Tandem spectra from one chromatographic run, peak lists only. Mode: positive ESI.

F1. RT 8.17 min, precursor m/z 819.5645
- Main peaks [> 25 %]: 819.5641
- Other peaks [≤ 25 %]: 337.2641 439.2424 511.3163 512.3301 535.2856 536.2894 537.2996 539.3164 540.3150 557.3214 568.4429 643.5291 644.5395 645.5474 685.5253 692.6274 741.7352 817.5193 817.5945

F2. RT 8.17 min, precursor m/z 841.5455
- Main peaks [> 25 %]: 841.5457
- Other peaks [≤ 25 %]: 329.2318 557.2722 558.2693 561.3008 562.3014 803.6045 823.5396 824.5325 839.5923 839.7958

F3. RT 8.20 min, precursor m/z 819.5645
- Main peaks [> 25 %]: 819.5646
- Other peaks [≤ 25 %]: 417.2536 507.2859 512.3272 535.2906 536.2919 537.2904 539.3170 540.3243 643.5314 644.5291 692.6025 758.5949 816.7313 817.5752

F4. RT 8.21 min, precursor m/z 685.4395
- Main peaks [> 25 %]: 685.4379
- Other peaks [≤ 25 %]: 225.0972

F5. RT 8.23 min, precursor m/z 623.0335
- Main peaks [> 25 %]: 477.9821 540.0029 623.0305
- Other peaks [≤ 25 %]: 176.0497 185.9303 245.9185 269.9183 274.9256 287.9358 288.9173 289.9386 290.9101 291.9267 297.1146 329.9557 331.9430 351.9501 354.3242 393.9632 395.9609 413.9736 415.9642 455.9832 475.9904 478.9767 541.0059 558.0178 559.0160 620.4468 621.2938 621.4012 621.4443

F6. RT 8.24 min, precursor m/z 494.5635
- Main peaks [> 25 %]: 494.5636
- Other peaks [≤ 25 %]: 181.0674 492.2913

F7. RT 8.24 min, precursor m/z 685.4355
- Main peaks [> 25 %]: 685.4350
- Other peaks [≤ 25 %]: 683.4260 683.6252

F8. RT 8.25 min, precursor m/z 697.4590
- Main peaks [> 25 %]: 80.9212 575.5001 597.4842 639.4952 640.4952
- Other peaks [≤ 25 %]: 82.9153 85.0737 95.0630 99.0564 107.0614 109.0736 120.9437 176.9701 263.2239 433.2253 576.5138 577.5079 598.4919 599.4916 600.5162 601.5157 602.5069 603.5229 639.3621 641.4861 694.4984 695.3608 695.4542 695.5439 697.4549

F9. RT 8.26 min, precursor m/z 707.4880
- Main peaks [> 25 %]: 639.4973 640.4988
- Other peaks [≤ 25 %]: 95.0603 135.0933 495.2651 496.2661 551.3277 552.3257 607.4005 608.3918 641.4944 642.5139 663.4545 664.4476 705.4691 705.6049

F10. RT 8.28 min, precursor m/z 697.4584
- Main peaks [> 25 %]: 80.9203 575.4993 597.4852 639.4941 640.5021 695.4646
- Other peaks [≤ 25 %]: 82.9158 93.0439 119.0627 120.9424 125.0754 239.2272 313.1558 317.2008 338.2749 412.2344 576.4888 578.5345 598.4890 599.5056 600.5056 601.5167 602.5314 641.5084 695.5424

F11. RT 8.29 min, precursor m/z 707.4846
- Main peaks [> 25 %]: 639.4950 640.4998
- Other peaks [≤ 25 %]: 90.9512 217.0199 496.2594 551.3237 607.3912 608.3929 639.2397 641.4932 663.4534 664.4536 705.5430 705.6042 707.4785

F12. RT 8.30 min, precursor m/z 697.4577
- Main peaks [> 25 %]: 80.9202 575.4969 597.4861 639.4931 640.5005
- Other peaks [≤ 25 %]: 82.9174 95.0634 109.0755 120.9442 123.0928 263.2215 311.1363 337.2643 439.2143 576.5043 598.4883 599.5099 600.5049 601.5170 641.5068 694.5483 695.4688

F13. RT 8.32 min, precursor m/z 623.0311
- Main peaks [> 25 %]: 477.9856 540.0052 623.0327
- Other peaks [≤ 25 %]: 206.9523 274.9164 331.9464 351.9644 393.9645 413.9729 415.9669 434.9577 455.9846 475.9915 478.9756 558.0203 621.3643 621.4234

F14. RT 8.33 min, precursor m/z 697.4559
- Main peaks [> 25 %]: 639.4963 640.4995
- Other peaks [≤ 25 %]: 80.9199 82.9170 109.0770 120.9451 125.1085 263.2212 317.1938 337.2631 338.2664 425.2113 575.4996 576.5177 577.5236 597.4836 598.4788 599.5077 601.5168 602.5181 641.5074 695.4636 695.6243 697.4479

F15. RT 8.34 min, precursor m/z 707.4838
- Main peaks [> 25 %]: 639.4952 640.4995
- Other peaks [≤ 25 %]: 337.2712 359.2464 472.3562 474.3911 495.2591 497.2600 551.3273 552.3207 607.3865 608.3937 641.5068 642.5025 663.4537 664.4758 705.5994

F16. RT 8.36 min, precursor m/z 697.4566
- Main peaks [> 25 %]: 80.9197 597.4915 639.4962 640.5023
- Other peaks [≤ 25 %]: 107.0605 120.9420 123.0587 575.5018 576.5121 577.5038 598.4931 599.5016 601.5109 602.5401 641.5109 695.4581 695.6372

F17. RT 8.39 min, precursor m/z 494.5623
- Main peaks [> 25 %]: 494.5620
- Other peaks [≤ 25 %]: 437.2083

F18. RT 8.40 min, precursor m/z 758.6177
- Main peaks [> 25 %]: 184.0556 328.3153 671.5183
- Other peaks [≤ 25 %]: 101.0447 185.0586 310.3006 329.3181 474.3486 480.3556 498.3752 500.3967 603.5322 604.5477 639.5106 640.5042 672.5187 722.6006 740.6064 741.6252 755.6644

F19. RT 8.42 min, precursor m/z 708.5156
- Main peaks [> 25 %]: 495.2622 551.3251 552.3322 607.3900 608.3945 663.4519 664.4559
- Other peaks [≤ 25 %]: 237.1458 383.1306 439.2019 440.2068 496.2661 497.2641 553.3376 609.3837 665.4600 708.5132

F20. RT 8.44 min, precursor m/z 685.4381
- Main peaks [> 25 %]: 685.4372

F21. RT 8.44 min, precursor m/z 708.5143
- Main peaks [> 25 %]: 495.2625 496.2655 551.3268 552.3309 607.3907 608.3945 663.4544 664.4571
- Other peaks [≤ 25 %]: 383.1314 439.1996 440.2015 495.1742 497.2696 552.2485 553.3319 607.2896 607.3105 608.2850 609.3969 665.3937 665.4640 666.4630

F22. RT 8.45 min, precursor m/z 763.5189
- Main peaks [> 25 %]: 101.0459
- Other peaks [≤ 25 %]: 99.0648 102.0498 102.1049 185.0531 236.1334 267.1073 328.3230 480.3642 482.3790 498.3763 499.3804 500.3904 603.5362 703.5717 759.6332 760.6341 761.5878

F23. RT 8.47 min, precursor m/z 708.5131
- Main peaks [> 25 %]: 495.2627 551.3265 552.3301 607.3902 608.3918 663.4525 664.4567
- Other peaks [≤ 25 %]: 383.1354 439.1958 440.2030 474.3642 496.2659 497.2681 553.3369 609.3975 610.3986 613.4832 665.4599 706.5495 708.5110

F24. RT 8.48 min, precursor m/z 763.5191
- Main peaks [> 25 %]: 101.0455
- Other peaks [≤ 25 %]: 102.0446 102.1010 120.9422 163.9890 184.0549 236.1310 498.3799 500.3853 501.4057 575.5048 625.5314 663.4682 673.5295 759.6337 760.5599 760.6359 761.5060 761.5896

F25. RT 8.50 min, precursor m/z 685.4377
- Main peaks [> 25 %]: 685.4368

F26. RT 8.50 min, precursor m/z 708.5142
- Main peaks [> 25 %]: 495.2632 551.3265 552.3296 607.3906 608.3945 663.4553 664.4592
- Other peaks [≤ 25 %]: 383.1346 439.1984 440.2002 496.2651 497.2690 553.3302 609.3959 610.3927 665.4636 666.4639 708.5139

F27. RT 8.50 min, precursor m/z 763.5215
- Main peaks [> 25 %]: 101.0456
- Other peaks [≤ 25 %]: 59.0312 97.0514 100.0577 102.0478 102.1032 163.9876 236.1382 480.3631 481.3788 498.3716 499.3835 500.3930 501.3973 575.5038 607.3873 663.4521 759.6339 760.6472 761.5496 761.6047

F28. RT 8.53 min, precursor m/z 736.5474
- Main peaks [> 25 %]: 74.0682 236.1347 474.3763 475.3802 498.3771 733.5864
- Other peaks [≤ 25 %]: 163.9864 456.3645 480.3672 495.2635 498.3235 499.3890 734.5954

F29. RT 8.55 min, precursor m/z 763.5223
- Main peaks [> 25 %]: 101.0456
- Other peaks [≤ 25 %]: 102.0464 102.0991 184.0570 236.1324 498.3744 499.3816 500.3914 575.4938 760.6363 761.3885 761.5717

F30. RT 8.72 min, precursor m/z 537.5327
- Main peaks [> 25 %]: 282.2672
- Other peaks [≤ 25 %]: 123.0172 254.2309 256.2555 262.2437 281.2836 283.2699 284.2750 299.2950 300.2963 306.0828 311.2867 334.2291 499.2712 535.3472 537.5378

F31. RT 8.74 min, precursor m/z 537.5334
- Main peaks [> 25 %]: 282.2669
- Other peaks [≤ 25 %]: 183.0455 237.0945 254.2372 256.2534 262.2437 281.2835 283.2710 284.2671 299.2939 300.3015 311.2805 442.2738 537.5365

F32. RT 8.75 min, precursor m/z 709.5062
- Main peaks [> 25 %]: 641.5132 642.5160 663.4500
- Other peaks [≤ 25 %]: 90.9515 267.1108 325.1998 439.2020 495.2632 496.2655 551.3284 552.3350 607.3922 608.3928 643.5156 664.4576 706.4926 707.4016 707.4472

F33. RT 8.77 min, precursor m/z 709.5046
- Main peaks [> 25 %]: 641.5106 642.5144
- Other peaks [≤ 25 %]: 327.2252 495.2651 496.2555 551.3318 552.3252 607.3894 608.3903 643.5143 651.5753 663.4515 664.4486 707.4868

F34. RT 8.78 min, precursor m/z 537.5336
- Main peaks [> 25 %]: 282.2678
- Other peaks [≤ 25 %]: 262.2364 281.2856 283.2709 284.2712 299.2961 300.2983 535.2419 535.3146

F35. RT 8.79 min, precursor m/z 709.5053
- Main peaks [> 25 %]: 641.5121 642.5129
- Other peaks [≤ 25 %]: 90.9486 293.2030 409.2669 495.2636 496.2692 551.3268 552.3190 553.3308 607.3930 608.3949 643.5156 663.4523 664.4565 706.5104 707.1661 707.4742

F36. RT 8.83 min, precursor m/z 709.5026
- Main peaks [> 25 %]: 641.5106 642.5148
- Other peaks [≤ 25 %]: 90.9514 187.0142 237.0963 337.2665 439.2015 495.2598 496.2631 551.3231 552.3263 607.3909 608.3871 643.5186 644.5322 663.4517 664.4623 707.4418 707.4919

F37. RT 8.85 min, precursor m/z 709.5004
- Main peaks [> 25 %]: 641.5107 642.5148
- Other peaks [≤ 25 %]: 339.2794 472.3602 495.2581 496.2667 551.3264 552.3289 607.3878 608.3995 643.5203 644.5304 663.4548 664.4623 665.4662 706.4835 707.4827

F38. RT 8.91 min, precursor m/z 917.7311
- Main peaks [> 25 %]: 917.7291
- Other peaks [≤ 25 %]: 319.2139 320.0359 597.5051 599.5041 637.4863 638.4800 913.7881 914.7462 915.7047 915.7692

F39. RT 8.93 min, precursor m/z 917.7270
- Main peaks [> 25 %]: 917.7251
- Other peaks [≤ 25 %]: 319.2142 320.0363 320.2157 621.4787 637.4807 638.4756 913.7650 914.7446 915.7161 916.2173

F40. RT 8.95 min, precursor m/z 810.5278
- Main peaks [> 25 %]: 236.0142
- Other peaks [≤ 25 %]: 120.9412 123.0943 138.0299 146.9612 218.0046 237.0187 247.1543 315.1437 439.2280 575.4982 576.4971 597.4834 598.4926 601.5227 602.5230 695.4615 696.4632 763.4309 765.4540 766.4576 767.4816 807.5732 807.6414 808.5686 810.5262

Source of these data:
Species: Tricholoma murrillianum
Instrument: impact HD
Extract: methanol
Material: mushroom fruiting body tissue
Setting: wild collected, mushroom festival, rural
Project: Mount Pisgah Mushrooms 2019 Samples
Keywords: Mushrooms, Mount Pisgah
MassIVE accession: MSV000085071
